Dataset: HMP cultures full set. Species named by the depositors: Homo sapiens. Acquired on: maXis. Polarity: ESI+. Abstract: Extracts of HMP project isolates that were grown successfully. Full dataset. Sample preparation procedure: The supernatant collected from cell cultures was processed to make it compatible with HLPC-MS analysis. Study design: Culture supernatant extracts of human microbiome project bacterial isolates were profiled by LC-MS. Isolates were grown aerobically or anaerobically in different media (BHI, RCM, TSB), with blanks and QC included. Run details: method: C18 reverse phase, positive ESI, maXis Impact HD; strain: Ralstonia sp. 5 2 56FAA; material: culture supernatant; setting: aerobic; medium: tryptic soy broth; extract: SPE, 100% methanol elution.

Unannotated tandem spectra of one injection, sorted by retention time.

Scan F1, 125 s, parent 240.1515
Product m/z	Abund
84.072	134
86.088	1000
87.094	103
110.067	893
123.070	87
131.065	115
155.033	111
166.059	206
167.061	91
176.032	103
177.967	103
178.122	95
179.138	99
190.132	107
204.100	103
207.161	206
209.090	107
223.159	170
224.153	111
229.150	154
234.123	91
235.121	522

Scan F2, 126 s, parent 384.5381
Product m/z	Abund
84.038	248
86.090	184
101.065	333
110.065	987
155.089	461
169.130	109
183.146	312
197.127	288
207.120	125
211.143	153
217.117	467
235.116	140
237.126	114
249.099	159
259.134	224
266.123	486
270.819	147
286.176	767
296.159	217
315.152	421
363.177	1000
363.678	251

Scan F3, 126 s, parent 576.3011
Product m/z	Abund
86.089	176
101.065	122
110.066	490
120.073	120
155.090	263
207.121	149
213.121	202
217.118	407
235.117	278
245.127	172
266.124	359
288.191	417
314.171	1000
315.174	157
331.160	145
363.177	199
419.721	230
420.222	166
428.213	133
468.246	132
468.748	118
576.299	513

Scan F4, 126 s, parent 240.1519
Product m/z	Abund
83.052	62
86.089	1000
94.044	75
103.051	52
110.066	728
111.066	120
116.065	120
134.041	87
138.063	62
147.108	56
161.048	58
162.080	66
166.058	550
167.040	56
178.127	122
199.180	102
207.157	87
223.156	139
230.116	58
233.140	64
234.119	288
235.121	139

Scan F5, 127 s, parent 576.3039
Product m/z	Abund
110.065	322
120.076	80
155.090	219
166.058	59
213.123	107
217.117	319
235.119	133
245.128	79
249.099	80
266.125	276
314.172	1000
315.174	126
331.161	75
363.179	170
405.722	64
419.720	284
420.224	145
428.217	107
468.248	140
468.749	72
573.316	79
576.302	575

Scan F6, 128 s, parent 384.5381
Product m/z	Abund
84.037	219
86.089	193
101.065	259
110.066	847
155.089	298
183.147	201
199.106	117
207.123	119
217.117	521
229.153	158
235.118	133
237.125	106
249.098	138
259.135	247
266.125	439
270.818	194
286.177	207
296.160	246
314.171	195
315.153	525
363.178	1000
363.679	313

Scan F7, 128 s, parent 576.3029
Product m/z	Abund
110.066	329
120.043	97
155.089	239
207.123	82
213.122	104
217.117	371
229.153	193
235.118	236
249.097	106
266.125	309
314.172	1000
315.172	148
331.162	79
350.138	154
363.179	132
376.192	134
419.721	262
420.223	128
428.216	89
468.246	138
468.751	89
576.301	537

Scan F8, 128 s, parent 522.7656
Product m/z	Abund
84.037	73
84.074	262
86.090	845
102.048	79
129.097	235
131.112	124
148.057	294
157.094	106
185.089	156
235.089	182
240.132	88
242.150	222
332.148	1000
333.148	169
356.187	118
356.686	81
391.728	172
405.722	108
472.239	196
513.758	73
514.255	95
522.763	126

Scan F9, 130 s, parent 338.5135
Product m/z	Abund
84.073	432
86.089	107
104.047	125
110.066	1000
111.069	74
120.076	288
129.098	257
130.082	166
147.109	239
155.088	91
184.105	72
217.132	174
226.127	229
226.154	95
240.126	215
244.165	999
245.129	89
245.165	129
266.162	100
274.153	109
298.153	90
312.152	154

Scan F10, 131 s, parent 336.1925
Product m/z	Abund
84.074	406
86.089	363
104.048	108
110.065	954
120.076	490
129.097	286
130.081	158
147.109	264
188.067	79
217.131	144
223.107	300
226.127	239
226.154	105
233.164	260
240.126	190
244.164	1000
245.170	109
261.159	118
266.160	106
274.153	99
298.155	108
312.153	124

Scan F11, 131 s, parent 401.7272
Product m/z	Abund
84.073	372
129.097	191
130.045	137
136.071	207
147.072	300
155.114	42
181.131	94
183.111	34
183.146	54
197.126	53
200.137	54
227.101	171
233.127	76
244.128	1000
245.133	104
247.144	39
261.123	106
271.211	39
281.197	70
282.181	42
299.209	241
396.261	135

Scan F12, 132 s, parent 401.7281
Product m/z	Abund
84.037	70
84.073	378
86.090	98
101.100	54
119.043	53
129.098	203
130.045	136
136.071	314
147.073	305
155.113	72
181.132	97
183.147	66
197.127	86
200.139	65
227.101	130
233.127	53
244.128	1000
245.133	97
261.122	93
281.199	60
299.208	208
396.263	87

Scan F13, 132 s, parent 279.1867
Product m/z	Abund
84.038	81
84.073	427
86.089	216
87.090	31
116.066	1000
117.067	107
129.098	780
130.101	86
156.072	28
181.126	29
183.146	88
185.165	30
208.158	124
210.158	38
212.141	38
227.137	28
229.157	27
230.149	231
231.151	38
256.166	115
270.185	36
271.182	30

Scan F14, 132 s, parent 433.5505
Product m/z	Abund
84.037	208
84.074	99
86.090	338
101.064	135
110.066	403
183.147	103
193.105	122
199.106	121
207.123	95
217.119	463
221.101	231
266.127	94
278.144	93
285.103	194
296.161	172
314.172	236
332.653	117
374.171	102
388.170	1000
388.672	409
389.170	123
413.162	142

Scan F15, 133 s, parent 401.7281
Product m/z	Abund
84.036	63
84.074	195
86.089	92
91.047	77
97.023	43
98.978	51
110.067	45
115.081	40
120.076	49
129.097	150
130.046	73
136.059	1000
137.063	83
147.074	131
181.094	52
197.126	40
213.015	68
227.101	65
244.128	398
245.130	37
299.210	73
396.262	45

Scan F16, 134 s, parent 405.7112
Product m/z	Abund
84.037	58
84.073	97
86.089	238
91.047	95
110.065	64
119.041	77
120.075	359
129.097	171
136.067	1000
137.059	62
137.073	77
147.040	102
147.073	111
181.093	87
213.013	95
233.163	303
244.128	311
245.130	54
261.159	152
292.129	54
391.195	49
404.135	79

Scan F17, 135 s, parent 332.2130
Product m/z	Abund
86.088	850
87.090	47
118.079	112
120.073	36
141.097	43
142.116	78
169.092	51
169.126	28
173.123	114
187.138	661
188.142	60
197.123	55
201.120	71
215.134	715
216.137	98
219.129	1000
220.132	116
229.112	31
263.133	159
314.204	56
315.202	27
332.214	84

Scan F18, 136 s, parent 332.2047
Product m/z	Abund
86.086	765
87.089	40
118.076	93
120.070	32
142.113	83
169.125	27
173.119	51
185.154	137
187.134	616
188.137	66
197.118	60
201.112	57
213.151	57
215.129	750
216.131	74
219.123	1000
220.126	75
229.108	31
231.157	32
263.127	66
314.196	62
332.204	77

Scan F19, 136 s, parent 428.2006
Product m/z	Abund
84.034	291
86.086	263
101.061	204
104.043	122
110.061	522
155.083	166
166.052	144
183.139	195
211.136	155
217.108	425
235.108	150
252.068	118
266.112	205
269.095	435
296.149	175
314.159	230
363.163	128
366.160	179
380.157	1000
380.656	406
381.157	137
397.150	212

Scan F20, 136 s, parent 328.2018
Product m/z	Abund
86.084	36
136.062	36
169.119	88
185.150	47
197.114	131
213.144	23
229.138	1000
230.141	114
328.201	239

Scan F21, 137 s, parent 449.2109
Product m/z	Abund
84.032	43
86.084	68
106.036	32
110.058	127
120.068	50
129.091	25
136.064	38
143.103	56
155.079	59
171.100	52
187.093	84
235.098	52
249.081	32
266.105	50
278.130	77
279.115	1000
280.119	145
296.143	42
315.133	33
405.696	28
419.692	94
420.194	45

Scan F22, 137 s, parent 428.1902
Product m/z	Abund
84.031	220
84.068	120
86.084	448
101.059	144
104.040	119
110.058	555
166.046	200
183.134	197
203.087	173
207.107	122
211.126	164
217.101	476
235.102	149
266.109	107
269.087	525
296.139	278
302.126	137
314.150	201
366.150	115
380.146	1000
380.650	244
397.141	182

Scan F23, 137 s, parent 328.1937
Product m/z	Abund
86.081	21
136.059	66
169.115	91
183.130	21
197.109	133
229.133	1000
230.135	113
328.194	237

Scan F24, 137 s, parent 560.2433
Product m/z	Abund
86.082	98
129.086	25
140.055	39
168.047	21
185.073	20
203.082	210
204.086	24
217.097	1000
218.100	96
231.076	275
232.078	26
244.106	20
330.172	73
344.149	100
560.243	43

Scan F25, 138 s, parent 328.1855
Product m/z	Abund
86.079	23
136.056	35
139.102	22
169.111	108
195.088	50
197.104	146
229.127	1000
230.130	120
328.186	260

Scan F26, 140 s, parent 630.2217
Product m/z	Abund
84.059	37
120.056	81
129.076	194
130.024	82
139.059	20
147.048	227
222.086	48
227.064	56
240.094	91
241.095	23
244.088	613
245.090	81
258.117	31
304.114	27
309.141	29
359.147	21
369.132	59
387.141	48
391.134	71
484.178	25
627.270	27
630.222	1000

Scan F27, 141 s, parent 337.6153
Product m/z	Abund
84.022	57
84.061	35
86.072	108
110.043	39
120.052	74
129.072	41
130.021	133
136.046	171
143.086	871
144.089	51
147.045	149
166.056	37
171.076	155
183.114	35
227.057	89
229.109	138
233.083	197
244.082	1000
244.116	52
245.086	94
261.072	124
272.085	84

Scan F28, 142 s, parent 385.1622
Product m/z	Abund
86.071	87
127.054	150
143.083	28
155.045	163
169.094	30
171.073	43
215.091	1000
216.095	91
268.107	46
272.101	345
273.106	37
339.168	36
385.162	120

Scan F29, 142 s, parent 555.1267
Product m/z	Abund
86.071	28
120.050	151
130.017	44
136.042	142
147.041	109
169.094	24
183.108	69
211.097	101
227.053	30
244.076	721
245.060	1000
246.063	99
283.083	89
310.147	42
311.073	36
343.124	47
408.089	22
440.156	24
553.217	529

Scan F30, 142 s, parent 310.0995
Product m/z	Abund
84.019	62
84.055	165
104.024	895
105.027	44
106.020	49
116.041	34
120.051	187
129.070	116
130.019	56
130.053	139
147.078	167
199.074	43
206.053	31
217.084	172
226.107	57
244.112	1000
245.078	120
245.109	127
251.067	87
279.055	80
286.105	68
300.103	32

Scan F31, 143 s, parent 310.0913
Product m/z	Abund
84.017	190
84.054	256
86.071	62
104.022	922
116.038	52
120.047	479
129.064	140
130.015	199
130.051	149
132.045	60
147.037	52
147.073	150
199.063	56
206.047	109
217.081	176
226.098	130
244.107	1000
245.071	146
245.107	108
251.062	173
279.049	248
286.096	104

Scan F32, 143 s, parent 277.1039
Product m/z	Abund
84.016	194
84.054	68
86.069	1000
98.030	49
101.041	31
102.024	28
120.046	125
126.020	31
129.067	50
130.014	243
147.037	93
166.043	105
169.089	86
181.087	38
183.102	147
197.080	81
197.116	33
211.092	428
212.098	33
227.046	94
244.070	202
245.070	47

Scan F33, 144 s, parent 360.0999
Product m/z	Abund
86.067	102
104.019	166
116.035	32
120.044	31
132.064	29
155.073	23
181.046	25
200.084	91
201.050	116
217.074	76
228.071	30
229.039	113
229.093	1000
230.095	123
245.064	64
263.068	24
312.109	23
360.100	286

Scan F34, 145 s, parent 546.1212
Product m/z	Abund
86.063	57
116.029	178
136.029	289
143.068	118
171.055	53
183.089	69
211.077	51
215.070	180
233.054	435
234.056	82
261.041	732
262.043	99
268.081	110
279.047	93
286.085	195
300.097	100
376.069	1000
377.072	157
385.126	45
427.124	65
431.093	58
546.122	47

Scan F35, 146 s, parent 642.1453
Product m/z	Abund
86.062	37
115.044	116
118.044	42
136.029	40
143.068	45
167.026	42
198.059	102
212.035	46
226.046	256
229.045	49
230.040	37
245.034	70
258.026	35
355.050	121
357.067	59
455.075	48
472.093	1000
473.095	239
474.097	35
525.103	113
640.166	78
642.145	162

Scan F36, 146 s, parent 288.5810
Product m/z	Abund
83.025	37
86.060	269
93.007	30
95.021	23
110.028	1000
111.030	54
116.026	765
117.029	48
138.015	33
161.052	44
178.071	216
183.082	23
206.058	22
223.079	420
224.081	41
251.064	475
252.068	47

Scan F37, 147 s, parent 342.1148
Product m/z	Abund
86.058	113
183.080	97
211.066	120
229.070	1000
230.072	119
342.114	229

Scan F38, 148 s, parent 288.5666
Product m/z	Abund
83.020	36
86.056	254
93.002	22
95.017	34
110.023	1000
111.025	62
116.020	720
117.023	58
138.008	40
161.043	43
178.062	270
179.064	25
183.076	24
206.047	31
223.067	387
224.071	48
251.052	408
252.055	77

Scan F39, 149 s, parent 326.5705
Product m/z	Abund
84.003	99
86.054	440
101.024	39
115.035	45
128.050	80
129.992	197
147.012	224
169.061	261
183.072	46
185.086	430
186.088	41
191.067	48
195.030	31
197.044	170
198.046	44
211.055	49
213.032	36
213.071	193
227.009	176
244.027	1000
245.028	113
310.083	141

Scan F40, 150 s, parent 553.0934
Product m/z	Abund
86.052	54
87.010	32
125.010	36
167.005	84
183.067	66
184.024	56
194.988	37
211.050	78
212.008	140
229.053	374
230.011	49
230.056	49
239.033	69
267.016	29
309.010	100
325.045	175
326.032	52
343.048	100
440.059	185
441.064	41
536.073	34
553.094	1000

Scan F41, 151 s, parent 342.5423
Product m/z	Abund
86.049	1000
87.008	57
87.052	55
102.001	106
132.994	195
142.055	52
183.061	96
185.077	260
197.035	67
211.045	67
212.987	532
213.060	121
214.049	82
215.038	374
216.038	36
229.048	74
230.006	496
243.021	812
244.024	108
245.070	42
314.063	36
340.032	50

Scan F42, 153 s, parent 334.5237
Product m/z	Abund
86.048	468
87.991	52
120.018	68
125.005	89
132.033	58
141.031	94
143.043	61
156.024	158
166.004	73
166.999	185
183.022	48
184.017	134
194.981	65
201.025	1000
202.028	78
211.999	539
213.002	72
229.007	92
229.043	570
230.044	62
308.999	91
326.016	49

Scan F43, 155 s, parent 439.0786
Product m/z	Abund
86.048	396
98.006	47
116.009	180
125.988	38
183.057	509
184.061	46
211.040	1000
212.042	101
229.042	394
230.043	37
296.088	46
324.071	609
325.074	90
326.049	370
327.051	47
439.079	865

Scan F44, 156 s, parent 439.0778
Product m/z	Abund
86.047	431
87.051	28
98.006	63
116.008	240
125.989	38
183.058	578
184.059	55
185.070	23
211.039	1000
212.042	93
213.053	28
229.042	375
230.041	40
296.089	44
324.070	650
325.072	94
326.048	332
327.052	70
439.078	880

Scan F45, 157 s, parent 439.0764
Product m/z	Abund
86.047	566
87.049	32
98.006	63
116.008	312
120.017	26
125.988	31
183.055	615
184.060	82
185.069	61
211.038	1000
212.042	112
213.052	76
215.029	30
229.040	397
230.045	37
244.993	31
324.069	611
325.071	77
326.048	404
327.052	61
342.071	30
439.074	817

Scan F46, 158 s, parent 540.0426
Product m/z	Abund
86.047	185
125.987	34
126.024	30
141.029	70
155.038	111
183.020	83
183.056	146
195.015	68
200.038	617
201.025	45
201.040	61
211.038	73
215.031	1000
216.034	114
228.020	181
294.037	52
308.045	84
316.030	80
391.042	46
409.042	56
418.034	57
537.040	72

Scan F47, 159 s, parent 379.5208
Product m/z	Abund
83.996	231
101.998	526
118.023	1000
120.016	452
141.029	179
143.043	719
169.011	196
169.048	110
171.025	521
183.019	186
199.009	332
217.024	915
218.027	149
226.989	579
229.003	368
245.006	842
246.009	116
268.032	505
316.009	149
326.009	208
344.012	824
345.014	120

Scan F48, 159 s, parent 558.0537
Product m/z	Abund
171.062	42
199.044	40
263.008	258
264.012	37
296.050	23
360.014	1000
361.017	207
362.017	23

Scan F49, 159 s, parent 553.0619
Product m/z	Abund
86.047	53
125.986	21
141.030	23
155.038	45
183.020	21
200.038	97
215.031	25
228.020	43
229.040	271
230.043	27
263.009	156
325.028	42
326.046	1000
327.049	149
360.013	287

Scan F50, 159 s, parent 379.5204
Product m/z	Abund
83.995	273
101.998	447
118.023	1000
120.017	399
141.028	145
143.043	580
169.011	134
169.049	93
171.025	433
183.019	196
199.008	301
217.024	928
218.028	113
226.988	600
229.003	324
245.006	713
246.010	87
268.032	477
316.008	111
326.010	176
344.012	724
345.013	117

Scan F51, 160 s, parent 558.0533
Product m/z	Abund
171.060	27
199.045	34
229.040	39
263.008	236
264.011	40
327.044	24
360.014	1000
361.016	205

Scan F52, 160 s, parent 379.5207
Product m/z	Abund
83.996	196
101.999	735
118.023	874
120.018	318
141.029	152
143.043	542
169.009	192
171.025	512
183.022	125
197.027	120
199.007	343
217.024	1000
218.026	144
226.989	812
229.004	332
245.006	778
268.033	612
269.036	132
316.013	142
326.009	128
344.012	737
345.016	135

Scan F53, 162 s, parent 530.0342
Product m/z	Abund
86.047	29
116.008	25
120.016	51
127.019	285
155.001	235
183.056	33
215.031	44
229.040	1000
230.041	104
245.005	22
274.017	22
283.997	45
302.000	114
371.022	27
376.038	73
399.002	46
530.034	195

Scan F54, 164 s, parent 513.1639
Product m/z	Abund
84.017	67
86.068	54
101.041	47
120.046	144
126.020	49
167.074	37
171.105	288
195.064	56
199.058	41
199.094	156
217.079	118
227.046	91
245.053	1000
246.057	110
292.094	40
342.100	101
344.098	62
427.170	35
455.156	123
456.159	34
472.177	41
486.154	36

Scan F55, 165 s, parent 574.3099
Product m/z	Abund
86.090	226
102.049	49
110.066	352
116.066	1000
117.069	77
120.077	46
127.083	70
142.081	98
183.146	83
187.106	751
188.110	66
211.142	47
215.103	237
215.136	71
223.156	76
229.153	161
244.131	43
245.111	42
251.149	95
326.205	88
344.145	45
460.239	45

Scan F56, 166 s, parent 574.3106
Product m/z	Abund
86.089	251
110.066	236
116.066	1000
117.070	56
142.083	67
171.147	134
183.148	62
187.106	492
199.141	60
201.121	58
211.140	50
215.101	180
215.137	75
229.118	54
229.153	207
245.117	60
326.210	143
344.185	52
474.748	599
475.248	219
475.752	52
476.252	49

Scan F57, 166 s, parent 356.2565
Product m/z	Abund
86.089	91
98.090	108
104.051	46
132.097	40
154.156	698
155.159	64
181.125	49
197.164	126
198.126	58
211.118	58
211.179	145
231.161	51
237.125	44
239.173	287
240.181	59
243.170	1000
244.175	58
257.184	61
336.197	44
354.172	54
354.195	69
356.256	612

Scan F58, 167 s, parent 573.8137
Product m/z	Abund
86.089	63
110.066	48
116.064	107
120.076	33
171.148	156
172.152	26
183.149	45
187.106	83
199.141	98
215.103	25
229.156	26
244.127	50
245.128	47
342.187	28
344.182	39
425.213	58
426.219	72
474.746	1000
475.247	497
475.749	153
476.249	29
508.244	36

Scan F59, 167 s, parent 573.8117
Product m/z	Abund
86.090	79
116.066	84
118.080	26
120.076	61
171.145	164
172.151	33
187.105	43
195.111	29
199.142	107
217.132	27
227.101	28
229.151	53
244.128	33
245.122	37
344.189	30
426.218	51
455.267	27
474.744	1000
475.245	507
475.747	142
480.256	30
508.247	36

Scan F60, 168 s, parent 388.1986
Product m/z	Abund
84.037	110
86.090	524
116.063	97
120.076	1000
121.079	74
130.055	60
132.098	468
139.045	77
166.083	177
167.080	61
169.124	62
171.147	273
177.101	74
186.089	64
197.126	177
229.092	70
229.155	97
231.111	422
232.114	86
263.121	70
318.106	69
326.125	62
